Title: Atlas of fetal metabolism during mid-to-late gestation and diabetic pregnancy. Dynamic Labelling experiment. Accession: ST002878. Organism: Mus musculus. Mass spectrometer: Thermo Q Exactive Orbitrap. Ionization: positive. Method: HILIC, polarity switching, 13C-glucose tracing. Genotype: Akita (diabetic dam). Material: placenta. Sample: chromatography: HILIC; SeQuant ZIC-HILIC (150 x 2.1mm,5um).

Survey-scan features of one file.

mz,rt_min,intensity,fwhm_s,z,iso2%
208.938,12.32,3.4e3,37,-,-
313.982,12.32,3.2e3,99,-,-
221.016,12.32,2.9e3,68,-,-
454.867,12.32,2.8e3,27,-,-
362.896,12.32,2.5e3,58,-,-
326.880,12.38,3.8e3,119,-,-
317.941,12.38,3.2e3,44,-,-
180.963,12.38,2.6e3,51,-,-
177.127,12.38,2.5e3,61,-,-
206.066,12.38,2.5e3,85,-,-
364.864,12.38,2.5e3,61,-,-
334.909,12.38,2.4e3,64,-,-
112.109,12.44,8.9e3,20,-,-
344.891,12.44,6.5e3,115,-,-
218.936,12.44,5.5e3,126,-,-
215.076,12.44,5.3e3,366,-,-
129.957,12.44,4.7e3,129,-,-
400.885,12.44,4.2e3,112,-,-
332.867,12.44,3.8e3,116,-,-
360.863,12.44,3.2e3,82,-,-
390.875,12.44,3.2e3,54,-,-
130.957,12.44,3.1e3,116,-,-
115.050,12.44,3.0e3,99,-,-
165.091,12.44,2.1e3,45,-,-
117.102,12.50,1.4e4,31,-,-
140.959,12.50,6.7e3,122,-,-
300.927,12.50,4.3e3,99,-,-
388.252,12.50,2.7e3,115,-,-
209.153,12.50,2.4e3,21,-,-
103.087,12.55,7.9e3,31,-,-
196.966,12.55,4.6e3,88,-,-
415.209,12.55,2.5e3,41,-,-
245.149,12.55,2.5e3,27,-,-
381.878,12.55,2.3e3,28,-,-
664.783,12.61,2.5e4,31,2,-
375.936,12.61,4.4e3,95,-,-
87.044,12.61,3.0e3,75,-,-
199.096,12.61,2.8e3,28,-,-
299.257,12.61,2.4e3,44,-,-
176.961,12.61,2.4e3,20,-,-
366.039,12.67,6.3e4,13,-,-
304.065,12.67,5.0e4,13,-,-
388.021,12.67,3.3e4,13,-,-
209.068,12.67,1.9e4,31,-,-
286.054,12.67,1.9e4,10,-,-
206.151,12.72,3.1e4,23,2,-
212.114,12.72,3.0e3,54,-,-
101.079,12.72,2.7e3,58,-,-
274.993,12.78,2.8e3,58,-,-
213.123,12.83,4.0e3,440,-,-
262.143,12.83,2.6e3,61,-,-
202.646,12.89,5.1e3,16,-,-
249.034,12.89,4.3e3,13,-,-
425.019,12.89,4.2e3,20,-,-
232.040,12.89,3.6e3,47,-,-
73.065,12.89,3.2e3,111,-,-
527.250,12.95,4.3e4,17,-,-
207.050,12.95,3.4e4,20,-,-
191.102,12.95,3.2e4,20,-,-
112.076,12.95,2.6e4,27,-,-
311.034,12.95,1.9e4,23,-,-
465.126,12.95,1.7e4,20,-,-
131.083,12.95,1.3e4,17,-,-
315.199,12.95,1.2e4,13,-,-
567.241,12.95,1.2e4,13,-,-
152.068,12.95,8.3e3,30,-,-
417.121,12.95,8.2e3,13,-,-
273.067,12.95,8.1e3,17,-,-
289.052,12.95,7.0e3,20,-,-
207.091,12.95,6.3e3,20,-,-
389.011,12.95,6.3e3,17,-,-
354.998,12.95,5.2e3,27,-,-
212.074,12.95,4.6e3,67,-,-
314.178,12.95,4.5e3,53,-,-
108.044,12.95,4.4e3,83,-,-
170.091,12.95,4.1e3,13,-,-
99.092,12.95,3.9e3,57,-,-
344.226,12.95,3.8e3,149,-,-
709.788,12.95,3.0e3,16,-,-
156.042,12.95,3.0e3,47,-,-
113.118,12.95,3.0e3,37,-,-
97.076,12.95,2.5e3,60,-,-
148.109,13.00,4.2e4,20,-,-
185.068,13.00,4.0e4,17,-,-
184.090,13.00,3.5e4,23,-,-
399.155,13.00,2.9e4,20,-,-
147.106,13.00,2.8e4,23,-,-
212.086,13.00,2.5e4,104,-,-
101.107,13.00,2.5e4,20,-,-
402.163,13.00,2.2e4,20,-,-
363.045,13.00,1.6e4,27,-,-
385.027,13.00,1.5e4,27,-,-
502.996,13.00,1.4e4,20,-,-
423.181,13.00,1.1e4,20,-,-
479.121,13.00,1.0e4,17,-,-
247.042,13.00,8.9e3,27,-,-
375.136,13.00,8.4e3,13,-,-
212.111,13.00,8.3e3,40,-,-
433.329,13.00,7.8e3,765,-,-
111.092,13.00,7.6e3,27,-,-
189.081,13.00,6.7e3,17,-,-
505.118,13.00,6.6e3,20,-,-
285.068,13.00,6.2e3,27,-,-
469.013,13.00,6.0e3,20,-,-
307.050,13.00,5.9e3,23,-,-
481.014,13.00,5.6e3,20,-,-
85.065,13.00,5.4e3,47,-,-
234.088,13.00,4.7e3,67,-,-
157.122,13.00,4.2e3,176,-,-
212.061,13.00,4.2e3,43,-,-
571.090,13.00,4.0e3,17,-,-
197.116,13.00,3.9e3,40,-,-
118.068,13.00,3.8e3,582,-,-
183.137,13.00,3.5e3,104,-,-
152.106,13.00,3.3e3,23,-,-
133.086,13.00,3.2e3,40,-,-
353.006,13.00,3.1e3,20,-,-
137.025,13.00,3.0e3,98,-,-
143.039,13.05,7.1e4,142,-,-
297.040,13.05,2.7e4,30,-,-
337.032,13.05,1.9e4,33,-,-
214.646,13.05,1.6e4,27,-,-
212.078,13.05,7.7e3,30,-,-
258.109,13.05,6.1e3,30,-,-
212.127,13.05,5.1e3,47,-,-
424.144,13.05,5.0e3,23,-,-
313.013,13.05,4.7e3,20,-,-
225.089,13.05,4.3e3,16,-,-
145.097,13.05,3.1e3,108,-,-
236.080,13.05,3.0e3,47,-,-
129.127,13.05,2.8e3,57,-,-
120.023,13.11,3.5e4,132,-,-
128.070,13.11,2.5e4,54,-,-
403.003,13.11,1.0e4,37,-,-
445.163,13.11,6.7e3,50,-,-
333.016,13.11,6.4e3,30,-,-
406.220,13.11,3.2e3,33,-,-
203.150,13.16,3.9e3,17,-,-
204.133,13.22,4.1e3,17,-,-
406.201,13.22,2.9e3,20,-,-
166.086,13.28,2.3e3,30,-,-
185.128,13.33,1.2e4,24,-,-
369.248,13.33,1.1e4,24,-,-
185.117,13.33,3.7e3,142,-,-
140.107,13.33,3.4e3,34,-,-
97.040,13.33,2.9e3,128,-,-
153.102,13.33,2.8e3,30,-,-
357.248,13.39,3.3e4,24,1,-
70.064,13.39,7.4e3,20,-,-
174.123,13.39,6.9e3,24,-,-
344.891,13.39,6.1e3,211,-,-
209.059,13.39,3.5e3,166,-,-
354.209,13.39,3.1e3,64,-,-
103.087,13.39,2.9e3,23,-,-
164.136,13.39,2.7e3,37,-,-
175.109,13.44,4.8e4,24,-,-
179.128,13.44,4.1e4,24,2,-
146.925,13.44,6.3e3,47,-,-
164.920,13.44,5.4e3,184,-,-
124.937,13.44,3.5e3,87,-,-
165.091,13.44,3.2e3,31,-,-
175.112,13.50,6.1e4,20,-,-
168.946,13.50,2.7e4,191,-,-
95.086,13.50,2.6e4,17,-,-
175.107,13.50,1.9e4,24,-,-
186.911,13.50,1.9e4,101,-,-
70.065,13.50,1.5e4,24,-,-
382.875,13.50,8.7e3,184,-,-
260.171,13.50,6.4e3,17,-,-
404.857,13.50,6.2e3,184,-,-
317.996,13.50,5.3e3,121,-,-
180.903,13.50,5.0e3,134,-,-
184.888,13.50,4.6e3,111,-,-
131.129,13.50,4.4e3,20,-,-
188.128,13.50,3.1e3,179,-,-
212.164,13.50,3.0e3,91,-,-
178.035,13.50,2.6e3,47,-,-
130.097,13.56,7.8e4,24,1,-
219.082,13.56,5.1e4,20,-,-
234.917,13.56,4.4e4,188,-,-
386.205,13.56,4.2e4,24,1,-
157.108,13.56,2.7e4,24,-,-
274.909,13.56,2.4e4,171,-,-
179.089,13.56,1.9e4,20,-,-
219.108,13.56,1.7e4,24,-,-
114.102,13.56,1.3e4,27,-,-
296.050,13.56,9.0e3,201,-,-
241.064,13.56,8.7e3,17,-,-
253.095,13.56,8.0e3,20,-,-
213.074,13.56,7.1e3,20,-,-
259.074,13.56,7.1e3,17,-,-
325.045,13.56,6.1e3,20,-,-
180.073,13.56,5.6e3,13,-,-
266.896,13.56,4.9e3,138,-,-
256.058,13.56,4.5e3,260,-,-
72.045,13.56,4.1e3,57,-,-
194.136,13.56,3.9e3,27,-,-
215.102,13.56,3.4e3,104,-,-
305.898,13.56,3.1e3,54,-,-
340.881,13.61,1.2e4,77,-,-
